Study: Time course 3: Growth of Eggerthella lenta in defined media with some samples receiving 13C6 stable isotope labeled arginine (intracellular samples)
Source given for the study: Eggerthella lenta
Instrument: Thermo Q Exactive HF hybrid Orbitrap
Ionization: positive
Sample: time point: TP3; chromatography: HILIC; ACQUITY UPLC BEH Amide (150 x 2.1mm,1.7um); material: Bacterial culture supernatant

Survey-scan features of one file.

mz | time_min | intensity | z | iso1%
132.105 | 10.94 | 5.5e4 | - | -
90.055 | 10.95 | 5.9e5 | - | -
214.033 | 10.95 | 3.7e5 | - | -
70.065 | 10.95 | 2.3e5 | - | -
214.972 | 10.95 | 1.7e5 | - | -
84.081 | 10.95 | 1.5e5 | - | -
196.119 | 10.95 | 6.3e4 | - | -
196.162 | 10.98 | 2.2e5 | - | -
196.180 | 10.98 | 2.1e5 | - | -
132.108 | 10.98 | 4.2e4 | - | -
298.878 | 10.98 | 3.9e4 | - | -
231.130 | 11.00 | 7.5e4 | - | -
198.196 | 11.00 | 7.3e4 | - | -
78.042 | 11.00 | 6.6e4 | - | -
158.035 | 11.00 | 5.6e4 | - | -
159.027 | 11.00 | 5.2e4 | - | -
73.089 | 11.00 | 4.2e4 | - | -
90.055 | 11.05 | 6.1e5 | - | -
214.138 | 11.05 | 6.8e4 | - | -
606.371 | 11.05 | 5.6e4 | - | -
60.045 | 11.06 | 5.3e5 | - | -
214.126 | 11.06 | 1.1e5 | - | -
196.219 | 11.06 | 4.6e4 | - | -
86.060 | 11.07 | 3.3e5 | - | -
228.232 | 11.07 | 4.9e4 | - | -
61.040 | 11.08 | 2.6e5 | - | -
214.060 | 11.08 | 1.1e5 | - | -
214.053 | 11.09 | 8.1e4 | - | -
214.047 | 11.09 | 6.7e4 | - | -
118.069 | 11.09 | 4.1e4 | - | -
95.049 | 11.10 | 6.4e5 | - | -
88.076 | 11.10 | 2.5e5 | - | -
150.059 | 11.10 | 1.8e5 | - | -
214.978 | 11.10 | 1.1e5 | - | -
215.081 | 11.10 | 1.0e5 | - | -
214.212 | 11.10 | 4.8e4 | - | -
118.089 | 11.10 | 4.7e4 | - | -
214.050 | 11.11 | 7.3e4 | - | -
494.813 | 11.11 | 4.2e4 | - | -
200.164 | 11.11 | 4.0e4 | - | -
60.045 | 11.13 | 3.7e5 | - | -
196.153 | 11.13 | 7.2e4 | - | -
90.055 | 11.14 | 5.7e5 | - | -
214.105 | 11.14 | 5.1e5 | - | -
196.180 | 11.14 | 1.6e5 | - | -
214.123 | 11.14 | 1.1e5 | - | -
73.084 | 11.14 | 5.9e4 | - | -
214.112 | 11.15 | 2.9e5 | - | -
216.081 | 11.15 | 1.4e5 | - | -
77.037 | 11.15 | 8.8e4 | - | -
209.092 | 11.15 | 6.4e4 | - | -
214.150 | 11.16 | 2.6e5 | - | -
196.155 | 11.19 | 8.1e4 | - | -
105.954 | 11.19 | 7.8e4 | - | -
214.051 | 11.19 | 5.8e4 | - | -
195.123 | 11.19 | 5.3e4 | - | -
160.031 | 11.19 | 4.5e4 | - | -
220.171 | 11.19 | 4.3e4 | - | -
84.960 | 11.20 | 5.2e5 | - | -
214.071 | 11.20 | 4.5e5 | - | -
114.092 | 11.20 | 4.5e5 | - | -
214.147 | 11.20 | 3.9e5 | 1 | 11
97.969 | 11.20 | 3.2e5 | - | -
113.964 | 11.20 | 3.0e5 | - | -
74.060 | 11.20 | 2.9e5 | - | -
88.076 | 11.20 | 2.4e5 | - | -
84.045 | 11.20 | 1.3e5 | - | -
130.050 | 11.20 | 1.2e5 | - | -
196.220 | 11.20 | 6.3e4 | - | -
73.089 | 11.20 | 4.0e4 | - | -
239.150 | 11.21 | 4.0e4 | - | -
214.030 | 11.22 | 3.1e5 | - | -
214.067 | 11.25 | 3.9e5 | - | -
88.076 | 11.25 | 2.6e5 | - | -
214.116 | 11.25 | 2.3e5 | - | -
159.027 | 11.25 | 5.2e4 | - | -
61.040 | 11.27 | 2.6e5 | - | -
215.081 | 11.27 | 1.1e5 | - | -
195.123 | 11.27 | 4.4e4 | - | -
97.969 | 11.28 | 3.6e5 | - | -
214.150 | 11.28 | 2.8e5 | - | -
214.119 | 11.28 | 1.2e5 | - | -
214.057 | 11.28 | 1.2e5 | - | -
215.076 | 11.28 | 4.0e4 | - | -
86.060 | 11.30 | 3.9e5 | - | -
74.060 | 11.30 | 3.0e5 | - | -
214.112 | 11.30 | 2.4e5 | - | -
158.024 | 11.30 | 1.5e5 | - | -
158.020 | 11.30 | 6.7e4 | - | -
90.055 | 11.31 | 6.4e5 | - | -
196.153 | 11.31 | 7.0e4 | - | -
106.050 | 11.31 | 5.4e4 | - | -
214.109 | 11.33 | 4.4e5 | - | -
150.058 | 11.33 | 1.7e5 | - | -
196.181 | 11.33 | 1.7e5 | - | -
214.138 | 11.33 | 8.6e4 | - | -
217.098 | 11.33 | 8.5e4 | - | -
198.196 | 11.33 | 7.3e4 | - | -
196.188 | 11.33 | 5.7e4 | - | -
215.077 | 11.33 | 4.7e4 | - | -
74.060 | 11.34 | 2.6e5 | - | -
214.123 | 11.34 | 1.2e5 | - | -
143.997 | 11.34 | 1.1e5 | - | -
214.053 | 11.34 | 9.4e4 | - | -
214.047 | 11.34 | 7.6e4 | - | -
200.075 | 11.34 | 4.3e4 | - | -
214.145 | 11.35 | 2.9e5 | - | -
73.089 | 11.35 | 3.9e4 | - | -
196.160 | 11.36 | 2.8e5 | - | -
88.076 | 11.36 | 2.6e5 | - | -
158.020 | 11.36 | 7.8e4 | - | -
218.085 | 11.36 | 3.8e4 | - | -
562.846 | 11.37 | 5.7e4 | - | -
132.105 | 11.37 | 4.8e4 | - | -
214.150 | 11.38 | 3.2e5 | - | -
74.060 | 11.38 | 3.0e5 | - | -
213.968 | 11.38 | 5.3e4 | - | -
73.089 | 11.38 | 4.1e4 | - | -
231.111 | 11.40 | 1.9e5 | - | -
196.180 | 11.42 | 1.5e5 | - | -
84.960 | 11.43 | 3.6e5 | - | -
196.162 | 11.43 | 2.7e5 | - | -
100.039 | 11.43 | 1.4e5 | - | -
98.060 | 11.43 | 1.1e5 | - | -
214.211 | 11.43 | 5.6e4 | - | -
215.073 | 11.43 | 3.9e4 | - | -
214.146 | 11.44 | 3.7e5 | - | -
214.028 | 11.44 | 1.7e5 | - | -
213.207 | 11.44 | 1.1e5 | - | -
214.054 | 11.44 | 9.4e4 | - | -
214.041 | 11.44 | 8.7e4 | - | -
159.027 | 11.44 | 5.9e4 | - | -
271.917 | 11.44 | 4.3e4 | - | -
182.191 | 11.44 | 4.2e4 | - | -
119.086 | 11.45 | 9.0e4 | - | -
86.060 | 11.46 | 3.8e5 | - | -
220.170 | 11.47 | 4.2e4 | - | -
84.960 | 11.48 | 2.9e5 | - | -
158.024 | 11.48 | 1.7e5 | - | -
86.060 | 11.51 | 4.4e5 | - | -
74.060 | 11.51 | 3.2e5 | - | -
70.065 | 11.51 | 2.5e5 | - | -
196.222 | 11.51 | 4.7e4 | - | -
158.024 | 11.53 | 1.4e5 | - | -
196.121 | 11.53 | 5.3e4 | - | -
214.126 | 11.53 | 5.2e4 | - | -
156.102 | 11.53 | 4.8e4 | - | -
154.045 | 11.53 | 4.1e4 | - | -
86.097 | 11.54 | 6.2e5 | - | -
214.060 | 11.55 | 1.3e5 | - | -
214.105 | 11.56 | 5.3e5 | - | -
86.060 | 11.56 | 4.2e5 | - | -
84.960 | 11.56 | 3.6e5 | - | -
61.040 | 11.56 | 2.7e5 | - | -
122.097 | 11.56 | 1.8e5 | - | -
214.130 | 11.56 | 1.1e5 | - | -
119.086 | 11.56 | 8.0e4 | - | -
74.060 | 11.57 | 3.4e5 | - | -
214.144 | 11.57 | 3.1e5 | - | -
88.076 | 11.57 | 2.6e5 | - | -
70.065 | 11.57 | 2.4e5 | - | -
150.058 | 11.57 | 1.7e5 | - | -
196.120 | 11.57 | 6.1e4 | - | -
200.075 | 11.57 | 4.7e4 | - | -
121.088 | 11.57 | 4.3e4 | - | -
128.082 | 11.57 | 4.1e4 | - | -
114.092 | 11.58 | 4.2e5 | - | -
198.181 | 11.58 | 1.2e5 | - | -
98.512 | 11.58 | 6.4e4 | - | -
213.869 | 11.58 | 5.1e4 | - | -
143.118 | 11.58 | 3.9e4 | - | -
86.060 | 11.59 | 4.3e5 | - | -
214.057 | 11.59 | 7.9e4 | - | -
220.171 | 11.59 | 3.9e4 | - | -
84.960 | 11.62 | 2.9e5 | - | -
88.076 | 11.62 | 2.6e5 | - | -
70.065 | 11.62 | 2.3e5 | - | -
77.037 | 11.62 | 8.5e4 | - | -
60.045 | 11.64 | 6.0e5 | - | -
90.055 | 11.64 | 5.9e5 | - | -
74.060 | 11.64 | 3.4e5 | - | -
214.972 | 11.64 | 1.9e5 | - | -
213.213 | 11.64 | 1.7e5 | - | -
198.196 | 11.65 | 6.3e4 | - | -
196.220 | 11.65 | 6.1e4 | - | -
117.066 | 11.65 | 4.1e4 | - | -
119.086 | 11.66 | 7.9e4 | - | -
215.103 | 11.67 | 1.4e5 | - | -
84.960 | 11.68 | 3.1e5 | - | -
70.065 | 11.68 | 2.1e5 | - | -
214.140 | 11.68 | 6.3e4 | - | -
214.212 | 11.68 | 5.2e4 | - | -
131.962 | 11.68 | 3.9e4 | - | -
60.045 | 11.69 | 5.0e5 | - | -
216.081 | 11.69 | 1.5e5 | - | -
74.060 | 11.70 | 3.4e5 | - | -
195.122 | 11.70 | 6.1e4 | - | -
61.040 | 11.71 | 3.1e5 | - | -
231.130 | 11.71 | 8.0e4 | - | -
159.027 | 11.71 | 6.8e4 | - | -
144.121 | 11.71 | 6.6e4 | - | -
86.060 | 11.73 | 4.6e5 | - | -
128.071 | 11.73 | 1.5e5 | - | -
218.084 | 11.73 | 4.3e4 | - | -
88.076 | 11.74 | 2.6e5 | - | -
214.056 | 11.74 | 1.0e5 | - | -
214.116 | 11.76 | 1.7e5 | - | -
60.045 | 11.78 | 4.4e5 | - | -
74.060 | 11.78 | 2.9e5 | - | -
198.196 | 11.78 | 7.7e4 | - | -
84.960 | 11.79 | 2.4e5 | - | -
214.213 | 11.79 | 5.1e4 | - | -
213.968 | 11.79 | 5.1e4 | - | -
70.065 | 11.80 | 2.3e5 | - | -
214.048 | 11.80 | 8.9e4 | - | -
198.174 | 11.80 | 8.0e4 | - | -
132.104 | 11.80 | 4.3e4 | - | -
214.071 | 11.82 | 5.5e5 | - | -
214.112 | 11.82 | 3.3e5 | - | -
196.190 | 11.82 | 4.8e4 | - | -
196.162 | 11.83 | 2.1e5 | - | -
215.081 | 11.83 | 9.8e4 | - | -
159.027 | 11.83 | 6.8e4 | - | -
216.073 | 11.84 | 6.0e4 | - | -
86.060 | 11.85 | 3.8e5 | - | -
220.170 | 11.85 | 3.9e4 | - | -
60.045 | 11.87 | 5.9e5 | - | -
90.055 | 11.87 | 5.7e5 | - | -
61.040 | 11.87 | 3.3e5 | - | -
74.060 | 11.87 | 2.9e5 | - | -
88.076 | 11.87 | 2.6e5 | - | -
70.065 | 11.87 | 2.3e5 | - | -
196.180 | 11.87 | 2.1e5 | - | -
214.055 | 11.87 | 8.5e4 | - | -
158.037 | 11.87 | 4.0e4 | - | -
215.104 | 11.88 | 1.1e5 | - | -
214.029 | 11.90 | 2.5e5 | - | -
158.035 | 11.90 | 6.0e4 | - | -
86.060 | 11.92 | 3.7e5 | - | -
73.089 | 11.93 | 4.6e4 | - | -
61.040 | 11.94 | 3.1e5 | - | -
214.112 | 11.94 | 2.9e5 | - | -
196.218 | 11.94 | 4.5e4 | - | -
200.164 | 11.95 | 4.5e4 | - | -
214.123 | 11.97 | 6.9e4 | - | -
214.116 | 12.01 | 1.2e5 | - | -
